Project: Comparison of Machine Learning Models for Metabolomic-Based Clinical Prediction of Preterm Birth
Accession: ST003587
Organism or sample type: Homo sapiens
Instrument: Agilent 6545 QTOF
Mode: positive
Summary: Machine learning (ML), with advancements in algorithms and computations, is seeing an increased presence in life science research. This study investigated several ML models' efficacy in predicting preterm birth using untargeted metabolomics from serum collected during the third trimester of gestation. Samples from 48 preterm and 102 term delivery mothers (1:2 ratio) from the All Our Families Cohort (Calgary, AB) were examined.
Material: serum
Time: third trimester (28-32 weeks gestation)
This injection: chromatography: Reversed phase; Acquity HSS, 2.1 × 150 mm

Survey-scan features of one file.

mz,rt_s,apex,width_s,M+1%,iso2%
337.197,424,5.9e2,5,-,-
233.114,424,1.4e3,8,-,-
535.343,424,1.0e3,8,-,-
383.202,424,8.1e2,5,-,-
491.317,424,6.8e2,9,-,-
236.137,424,5.9e2,2,-,-
433.251,425,5.6e2,1,-,-
236.161,425,2.6e3,8,17,-
292.151,425,1.9e3,4,-,-
221.114,425,1.6e3,5,-,-
624.398,425,6.6e2,9,-,-
421.181,425,3.6e3,3,22,-
223.130,425,1.3e3,4,-,-
189.022,425,7.6e2,4,-,-
133.065,425,5.9e2,4,-,-
291.119,426,7.0e2,5,-,-
230.048,426,6.4e2,4,-,-
326.194,426,5.9e2,4,-,-
253.104,426,1.9e3,4,-,-
579.369,426,1.6e3,9,27,-
186.956,426,8.6e2,75,-,-
279.156,427,2.8e3,4,14,-
623.395,427,1.8e3,9,-,-
285.130,427,7.3e2,5,-,-
668.425,427,5.8e2,10,-,-
211.093,427,5.7e2,6,-,-
315.177,427,2.3e3,4,14,-
265.140,427,1.2e3,26,-,-
585.268,427,7.7e2,4,-,-
407.202,428,1.1e3,4,-,-
667.422,428,1.9e3,9,-,-
389.732,428,9.7e2,10,-,-
327.176,428,8.7e2,4,-,-
153.127,428,6.2e2,3,-,-
158.962,429,3.2e3,89,-,-
367.218,429,1.5e3,8,35,-
411.244,429,2.0e3,10,44,-
291.155,429,8.3e2,8,-,-
309.130,429,3.3e3,3,14,-
341.192,429,2.9e3,3,18,-
535.285,429,7.5e2,8,-,-
433.258,430,2.0e3,9,40,-
389.232,430,2.0e3,7,17,-
711.448,430,1.4e3,9,35,-
145.065,430,9.9e2,4,-,-
142.041,430,8.2e2,3,-,-
375.209,430,7.6e2,6,-,-
163.075,430,2.4e3,9,-,-
117.069,430,7.6e2,4,-,-
209.114,430,3.2e3,4,12,-
279.119,430,6.1e2,8,-,-
295.069,430,5.5e2,5,-,-
537.301,431,9.2e2,3,-,-
398.108,431,7.7e2,6,-,-
583.307,431,6.9e2,4,-,-
238.104,431,6.8e2,3,-,-
404.125,431,6.7e2,7,-,-
284.960,431,5.9e2,3,-,-
359.136,431,3.5e3,4,-,-
171.102,431,2.6e3,4,-,-
320.182,431,1.9e3,4,-,-
328.095,431,1.7e3,4,-,-
602.273,431,1.3e3,3,-,-
169.594,431,9.0e2,4,-,-
331.104,431,8.0e2,4,-,-
209.048,431,6.7e2,4,-,-
605.281,431,5.6e2,3,-,-
153.090,431,5.5e2,3,-,-
227.059,432,4.0e3,4,-,-
382.143,432,3.1e3,4,16,-
239.163,432,2.7e3,4,17,-
125.096,432,2.2e3,4,-,-
615.307,432,1.6e3,3,32,-
609.290,432,1.5e3,3,26,-
889.485,432,1.4e3,2,43,-
158.153,432,1.3e3,4,-,-
221.153,432,1.3e3,3,-,-
376.126,432,1.3e3,5,-,-
603.278,432,1.1e3,3,-,-
369.122,432,9.7e2,4,-,-
203.093,432,9.2e2,4,-,-
755.474,432,8.9e2,9,39,-
107.086,432,7.8e2,4,-,-
799.499,432,6.2e2,8,46,-
354.157,432,6.1e2,4,-,-
678.302,432,6.0e2,3,-,-
179.579,432,5.8e2,4,-,-
867.501,432,5.6e2,2,-,-
301.197,432,2.6e3,5,14,-
329.102,432,1.7e3,4,-,-
185.569,432,1.2e3,4,-,-
292.211,432,1.2e3,4,-,-
320.242,432,8.9e2,5,-,-
455.270,433,1.7e3,10,47,-
373.218,433,1.3e3,6,-,-
626.351,433,6.0e2,4,50,-
477.284,433,1.6e3,9,50,-
353.192,433,8.3e2,5,-,-
277.117,434,6.7e2,2,-,-
466.314,434,4.0e3,3,25,-
